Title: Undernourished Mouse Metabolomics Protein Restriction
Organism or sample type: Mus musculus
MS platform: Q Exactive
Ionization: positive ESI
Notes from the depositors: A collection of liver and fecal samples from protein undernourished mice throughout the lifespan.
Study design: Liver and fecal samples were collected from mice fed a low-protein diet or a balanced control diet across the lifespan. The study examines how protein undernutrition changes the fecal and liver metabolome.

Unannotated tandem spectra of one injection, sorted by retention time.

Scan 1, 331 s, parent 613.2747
Main peaks [20-100%]: m/z 126.0204, 337.2479, 462.2609, 480.2714, 498.2817
Other peaks [0-20%]: m/z 81.0688, 91.0530, 93.0688, 95.0843, 105.0686, 107.0842, 109.0997, 119.0841, 121.0998, 131.0840, 133.0996, 143.0836, 145.0992, 147.1150, 157.0994, 159.1147, 169.0991, 171.1147, 183.1146, 185.1301, 199.1456, 208.0611, 209.1298, 211.1453, 213.1608, 227.1402, 227.1754, 229.1555, 241.1917, 319.2378, 516.2910

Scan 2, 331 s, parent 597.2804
Main peaks [20-100%]: m/z 126.0204, 464.2769
Other peaks [0-20%]: m/z 67.0534, 79.0532, 81.0689, 85.0638, 93.0688, 95.0843, 105.0687, 107.0843, 108.0100, 109.0999, 119.0841, 121.0997, 131.0838, 133.0996, 135.1152, 145.0995, 147.1150, 149.1306, 159.1151, 161.1306, 173.1305, 175.1459, 177.1251, 185.1300, 187.1453, 189.1613, 199.1454, 201.1613, 208.0612, 211.1455, 215.1769, 321.2538, 339.2634, 482.2867

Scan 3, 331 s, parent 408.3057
Main peaks [20-100%]: m/z 355.2584, 373.2686
Other peaks [0-20%]: m/z 55.0538, 67.0535, 79.0531, 81.0688, 91.0530, 93.0687, 95.0844, 101.0585, 105.0686, 107.0842, 109.0996, 119.0840, 121.0996, 131.0839, 133.0996, 135.1152, 143.0839, 145.0994, 147.1148, 157.0992, 159.1148, 161.1302, 171.1147, 173.1305, 183.1149, 185.1299, 199.1456, 211.1457, 213.1610, 227.1758, 241.1917, 245.1503, 313.2119, 337.2483

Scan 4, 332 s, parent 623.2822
Main peaks [20-100%]: m/z 148.0738, 166.0840, 180.0455, 242.0839, 273.1560, 289.1325, 291.1665, 301.0965, 333.1219, 374.1242, 498.1992, 623.2861
Other peaks [0-20%]: m/z 106.0637, 124.0742, 136.0741, 149.0819, 152.0508, 164.0508, 164.0683, 165.0586, 166.0301, 166.0668, 174.0530, 181.0532, 208.0399, 231.1461, 299.1354, 301.1462, 314.1039, 315.1110, 341.1444, 373.1169, 375.1321, 398.2023, 468.2052, 605.2844

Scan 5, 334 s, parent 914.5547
Main peaks [20-100%]: m/z 355.2584, 373.2686, 408.3052
Other peaks [0-20%]: m/z 79.0533, 81.0690, 93.0686, 95.0843, 105.0687, 107.0842, 109.0997, 119.0841, 121.0997, 131.0842, 133.0994, 135.1154, 145.0995, 147.1149, 157.0991, 159.1149, 161.1304, 171.1147, 173.1300, 185.1301, 199.1457, 211.1455, 213.1610, 227.1406, 227.1763, 241.1920, 245.1504, 247.1656, 261.1817, 319.2386, 337.2473, 391.2787, 426.3163

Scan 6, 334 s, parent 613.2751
Main peaks [20-100%]: m/z 126.0204, 337.2480, 462.2612, 480.2717, 498.2819
Other peaks [0-20%]: m/z 81.0689, 93.0687, 95.0844, 105.0687, 107.0841, 109.1000, 119.0840, 121.0995, 131.0843, 133.0996, 143.0835, 145.0995, 147.1152, 157.0993, 159.1150, 171.1147, 183.1149, 185.1302, 197.1300, 199.1456, 208.0613, 209.1298, 211.1454, 213.1610, 225.1612, 227.1403, 227.1755, 241.1918, 319.2382, 516.2930, 533.3166

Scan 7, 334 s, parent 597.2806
Main peaks [20-100%]: m/z 126.0204, 464.2769
Other peaks [0-20%]: m/z 67.0536, 81.0689, 83.0846, 85.0637, 91.0532, 93.0688, 95.0844, 105.0686, 107.0842, 109.0999, 119.0842, 121.0998, 131.0839, 133.0997, 135.1151, 145.0994, 147.1149, 149.1306, 159.1148, 161.1307, 175.1460, 177.1256, 185.1297, 187.1459, 189.1611, 199.1460, 201.1614, 208.0613, 211.1449, 215.1767, 321.2521, 339.2638, 482.2879, 500.2983

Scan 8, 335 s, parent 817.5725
Main peaks [20-100%]: m/z 81.0688, 159.1149, 355.2582, 373.2684
Other peaks [0-20%]: m/z 55.0538, 67.0535, 79.0532, 91.0530, 93.0687, 95.0843, 99.0428, 101.0584, 105.0686, 107.0842, 109.0998, 119.0841, 121.0997, 131.0839, 133.0995, 135.1151, 143.0838, 145.0994, 147.1150, 149.1306, 157.0993, 161.1304, 171.1147, 173.1303, 175.1458, 185.1301, 187.1457, 199.1456, 213.1609, 227.1763, 319.2376, 337.2478

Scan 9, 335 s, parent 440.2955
Main peaks [20-100%]: m/z 387.2477
Other peaks [0-20%]: m/z 55.0539, 67.0535, 81.0689, 93.0687, 95.0844, 105.0683, 107.0844, 109.0635, 109.0997, 119.0843, 131.0840, 133.0999, 143.0842, 145.0994, 157.0992, 159.1150, 169.0992, 171.1144, 183.1148, 185.1299, 199.1465, 209.1298, 223.1451, 227.1405, 235.1455, 315.2068, 333.2175, 351.2273, 369.2374, 405.2585, 423.2677

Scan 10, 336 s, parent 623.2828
Main peaks [20-100%]: m/z 148.0739, 166.0842, 180.0455, 242.0839, 273.1560, 289.1323, 291.1667, 299.1349, 301.0967, 333.1221, 374.1245, 468.2063, 498.2001, 605.2870, 623.2885
Other peaks [0-20%]: m/z 106.0638, 124.0741, 136.0742, 138.0897, 149.0818, 152.0509, 164.0510, 164.0671, 165.0591, 166.0303, 166.0670, 181.0536, 208.0402, 301.1477, 314.1052, 315.1115, 346.1866, 373.1168, 375.1316, 408.1858, 587.2800

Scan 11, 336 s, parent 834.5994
Main peaks [20-100%]: m/z 159.1149, 355.2583, 373.2686
Other peaks [0-20%]: m/z 55.0538, 67.0535, 79.0532, 81.0689, 91.0531, 93.0687, 95.0844, 99.0429, 101.0585, 105.0686, 107.0842, 109.0998, 119.0841, 121.0997, 131.0839, 133.0995, 135.1152, 145.0994, 147.1150, 149.1307, 157.0992, 161.1305, 171.1146, 173.1305, 175.1458, 185.1301, 187.1460, 199.1457, 213.1610, 319.2380, 337.2480, 371.2530, 391.2790

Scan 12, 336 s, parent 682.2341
Main peaks [20-100%]: m/z 467.1207, 526.1337, 682.2332
Other peaks [0-20%]: m/z 86.0955, 127.8275, 360.2027, 380.0790, 393.0852, 394.0911, 406.0913, 407.1004, 408.1074, 434.0869, 452.0989, 453.1042, 454.1119, 466.1152, 511.1100, 525.1268, 525.5613, 527.1309, 542.1276, 544.1340, 545.1226, 635.1841, 650.2086, 651.2194

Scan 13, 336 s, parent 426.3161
Main peaks [20-100%]: m/z 81.0689, 159.1149, 355.2582, 373.2686
Other peaks [0-20%]: m/z 55.0538, 67.0535, 79.0532, 91.0532, 93.0687, 95.0844, 99.0427, 101.0586, 105.0686, 107.0842, 109.0999, 119.0840, 121.0998, 131.0840, 133.0996, 135.1150, 143.0843, 145.0993, 147.1150, 149.1313, 157.0991, 161.1305, 165.0889, 171.1148, 173.1304, 175.1459, 185.1300, 187.1459, 199.1453, 201.1617, 213.1615, 337.2486

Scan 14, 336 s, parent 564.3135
Main peaks [20-100%]: m/z 413.2995, 431.3097
Other peaks [0-20%]: m/z 55.0538, 67.0535, 79.0534, 81.0689, 91.0531, 93.0688, 95.0843, 105.0686, 107.0842, 109.0998, 115.0377, 119.0841, 121.0997, 131.0839, 133.0996, 135.1154, 143.0839, 145.0993, 147.1148, 157.0992, 159.1148, 161.1306, 171.1145, 173.1305, 185.1302, 187.1460, 199.1457, 213.1612, 227.1768, 241.1915, 255.2075, 395.2893, 449.3195, 484.3568

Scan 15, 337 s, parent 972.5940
Main peaks [20-100%]: m/z 413.2993, 431.3098, 466.3466
Other peaks [0-20%]: m/z 67.0535, 79.0532, 81.0688, 91.0531, 93.0687, 95.0844, 105.0686, 107.0842, 109.0999, 115.0377, 119.0841, 121.0998, 131.0839, 133.0995, 135.1152, 145.0994, 147.1150, 157.0990, 159.1149, 161.1302, 171.1147, 173.1303, 185.1302, 199.1459, 201.1620, 213.1613, 215.1772, 227.1765, 241.1922, 255.2072, 395.2893, 449.3197, 484.3567

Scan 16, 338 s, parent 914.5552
Main peaks [20-100%]: m/z 355.2583, 373.2685, 408.3054
Other peaks [0-20%]: m/z 55.0538, 81.0688, 93.0688, 95.0844, 101.0585, 105.0686, 107.0842, 109.1000, 119.0841, 121.0997, 131.0840, 133.0995, 135.1150, 145.0994, 147.1150, 157.0993, 159.1148, 161.1303, 171.1152, 173.1307, 185.1300, 199.1458, 209.1301, 211.1453, 213.1610, 227.1767, 245.1501, 247.1662, 261.1809, 319.2366, 337.2478, 391.2787, 426.3156

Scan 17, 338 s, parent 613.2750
Main peaks [20-100%]: m/z 126.0204, 337.2481, 462.2613, 480.2715, 498.2822
Other peaks [0-20%]: m/z 55.0538, 81.0689, 93.0688, 95.0843, 105.0687, 107.0842, 109.1000, 119.0842, 121.0998, 131.0842, 133.0997, 143.0837, 145.0993, 147.1151, 157.0992, 159.1148, 171.1147, 183.1145, 185.1302, 199.1457, 208.0612, 209.1298, 211.1452, 213.1611, 225.1608, 227.1403, 227.1762, 241.1923, 319.2378, 516.2916, 533.3186

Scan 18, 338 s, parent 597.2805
Main peaks [20-100%]: m/z 126.0204, 464.2770
Other peaks [0-20%]: m/z 55.0538, 67.0535, 79.0532, 81.0689, 83.0844, 85.0637, 91.0530, 93.0688, 95.0844, 105.0687, 107.0842, 108.0102, 109.0999, 119.0842, 121.0999, 133.0996, 135.1152, 145.0994, 147.1150, 149.1306, 159.1150, 161.1306, 175.1459, 177.1249, 185.1299, 201.1613, 208.0613, 211.1456, 213.1614, 215.1765, 321.2535, 339.2632, 482.2877, 500.2994

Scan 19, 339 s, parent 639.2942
Main peaks [20-100%]: m/z 124.0744, 273.1562, 301.1511, 429.1605, 431.1760, 516.2280, 639.2930
Other peaks [0-20%]: m/z 148.0741, 164.1051, 166.0845, 209.1263, 213.0993, 227.1151, 229.1310, 241.1310, 242.1377, 243.1463, 255.1461, 257.1255, 269.1246, 271.1406, 284.1485, 285.1199, 289.1522, 303.1300, 325.1503, 328.1373, 329.1451, 353.1461, 355.1611, 371.1563, 385.1666, 401.1651, 413.1653, 603.2726, 621.2840

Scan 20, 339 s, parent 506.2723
Main peaks [20-100%]: m/z 355.2585, 373.2685
Other peaks [0-20%]: m/z 55.0538, 67.0536, 79.0532, 81.0689, 91.0528, 93.0688, 95.0844, 105.0687, 107.0843, 109.0999, 119.0842, 121.0998, 131.0839, 133.0996, 135.1152, 145.0996, 147.1149, 157.0994, 159.1149, 161.1306, 171.1147, 173.1303, 183.1146, 185.1306, 199.1454, 211.1455, 213.1615, 227.1772, 241.1916, 245.1511, 247.1679, 261.1813, 313.2122, 337.2489

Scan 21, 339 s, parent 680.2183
Main peaks [20-100%]: m/z 525.1252, 542.1275, 543.1354, 545.1147, 680.2175
Other peaks [0-20%]: m/z 138.0895, 291.0515, 335.0414, 344.1722, 346.1499, 392.0772, 393.0847, 394.0925, 402.1761, 406.0929, 407.1018, 408.1120, 409.0803, 410.0864, 451.0901, 453.1066, 466.1152, 467.1241, 468.0903, 469.0984, 484.1256, 485.0969, 486.1034, 487.1095, 510.1014, 512.1190, 526.1341, 527.1037, 528.1126, 648.1914, 649.2017

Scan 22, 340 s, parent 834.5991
Main peaks [20-100%]: m/z 159.1149, 355.2583, 373.2687
Other peaks [0-20%]: m/z 55.0538, 81.0689, 93.0687, 95.0844, 105.0685, 107.0843, 109.0997, 119.0840, 121.0998, 126.0201, 131.0841, 133.0996, 135.1151, 145.0993, 147.1151, 157.0995, 161.1305, 171.1147, 173.1307, 185.1302, 199.1460, 213.1615, 319.2363, 337.2479, 353.2430, 354.2459, 371.2531, 372.2562, 389.2617, 391.2787, 426.3146, 462.2611, 498.2818

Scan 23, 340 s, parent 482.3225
Main peaks [20-100%]: m/z 75.0254, 428.2926, 446.3028
Other peaks [0-20%]: m/z 67.0535, 79.0533, 81.0688, 91.0531, 92.0517, 93.0687, 95.0844, 105.0686, 107.0842, 119.0841, 121.0997, 126.0205, 131.0840, 133.0997, 135.1153, 145.0995, 147.1150, 157.0994, 159.1148, 161.1309, 171.1146, 174.0924, 185.1303, 199.1453, 201.1614, 211.1456, 213.1608, 225.1609, 337.2480, 355.2579, 411.2846, 429.2945, 464.2674

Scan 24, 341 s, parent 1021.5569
Main peaks [20-100%]: m/z 126.0204, 209.1298, 319.2376, 337.2479, 462.2612, 480.2710, 498.2821, 516.2921, 533.3192
Other peaks [0-20%]: m/z 81.0687, 93.0689, 95.0845, 105.0685, 107.0842, 119.0840, 121.1001, 131.0841, 133.0996, 143.0834, 145.0994, 147.1149, 157.0994, 159.1151, 169.0983, 171.1144, 173.1303, 183.1149, 185.1306, 199.1455, 208.0610, 211.1454, 213.1613, 225.1608, 227.1402, 227.1752, 613.2750

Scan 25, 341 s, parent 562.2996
Main peaks [20-100%]: m/z 75.0246, 428.2925, 429.2941, 482.3413
Other peaks [0-20%]: m/z 81.0681, 92.0517, 93.0688, 95.0844, 105.0686, 107.0842, 109.1000, 113.0946, 119.0842, 121.0998, 131.0841, 133.0997, 143.0839, 145.0994, 147.1152, 157.0991, 159.1150, 171.1147, 173.1307, 183.1147, 185.1303, 199.1457, 209.1304, 211.1456, 225.1612, 253.1924, 337.2491, 365.2796, 383.2899, 411.2837, 446.3030, 464.3238

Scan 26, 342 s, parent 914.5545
Main peaks [20-100%]: m/z 355.2582, 373.2685, 408.3050
Other peaks [0-20%]: m/z 55.0538, 81.0688, 93.0685, 95.0843, 105.0685, 107.0843, 109.1000, 119.0841, 121.0995, 131.0838, 133.0993, 135.1151, 145.0995, 147.1149, 157.0995, 159.1151, 161.1307, 171.1144, 173.1302, 175.1460, 185.1300, 199.1458, 211.1448, 213.1608, 227.1767, 245.1509, 247.1661, 261.1808, 313.2123, 319.2375, 337.2489, 391.2790, 426.3142

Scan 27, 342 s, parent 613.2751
Main peaks [20-100%]: m/z 126.0204, 209.1300, 319.2378, 337.2479, 462.2613, 480.2714, 498.2820
Other peaks [0-20%]: m/z 55.0538, 67.0534, 81.0689, 93.0688, 95.0844, 105.0687, 107.0843, 119.0840, 121.1001, 131.0839, 133.0997, 143.0839, 145.0992, 147.1148, 157.0993, 159.1150, 161.1301, 171.1148, 173.1303, 183.1148, 185.1301, 199.1455, 208.0614, 211.1456, 213.1611, 225.1612, 227.1402, 227.1756, 516.2922

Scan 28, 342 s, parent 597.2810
Main peaks [20-100%]: m/z 126.0204, 464.2770
Other peaks [0-20%]: m/z 67.0535, 79.0530, 81.0689, 83.0845, 85.0637, 93.0687, 95.0843, 105.0687, 107.0843, 109.0997, 119.0842, 121.0997, 131.0837, 133.0997, 135.1152, 145.0993, 147.1150, 149.1308, 159.1148, 161.1304, 163.1097, 175.1459, 177.1251, 185.1304, 187.1460, 189.1618, 201.1614, 208.0612, 211.1456, 215.1767, 288.1246, 321.2531, 339.2630, 482.2871

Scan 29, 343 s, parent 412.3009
Main peaks [20-100%]: m/z 341.2430, 359.2533
Other peaks [0-20%]: m/z 67.0535, 81.0689, 91.0532, 93.0687, 95.0843, 105.0686, 107.0842, 109.1001, 119.0843, 121.0997, 131.0839, 133.0998, 135.1149, 143.0835, 145.0995, 147.1149, 157.0994, 159.1149, 161.1306, 171.1147, 173.1302, 185.1300, 187.1455, 197.1301, 199.1456, 213.1253, 213.1609, 231.1354, 239.1774, 279.2078, 281.2228, 305.2222, 323.2326, 377.2641

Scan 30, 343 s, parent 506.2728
Main peaks [20-100%]: m/z 355.2582, 373.2684
Other peaks [0-20%]: m/z 55.0537, 67.0535, 79.0532, 81.0688, 91.0529, 93.0688, 95.0843, 105.0686, 107.0842, 109.0999, 119.0841, 121.0997, 131.0840, 133.0995, 135.1154, 143.0835, 145.0993, 147.1149, 157.0996, 159.1149, 161.1305, 171.1145, 173.1308, 185.1299, 187.1457, 199.1453, 213.1607, 215.1774, 227.1763, 241.1918, 245.1504, 261.1829, 319.2369, 337.2477
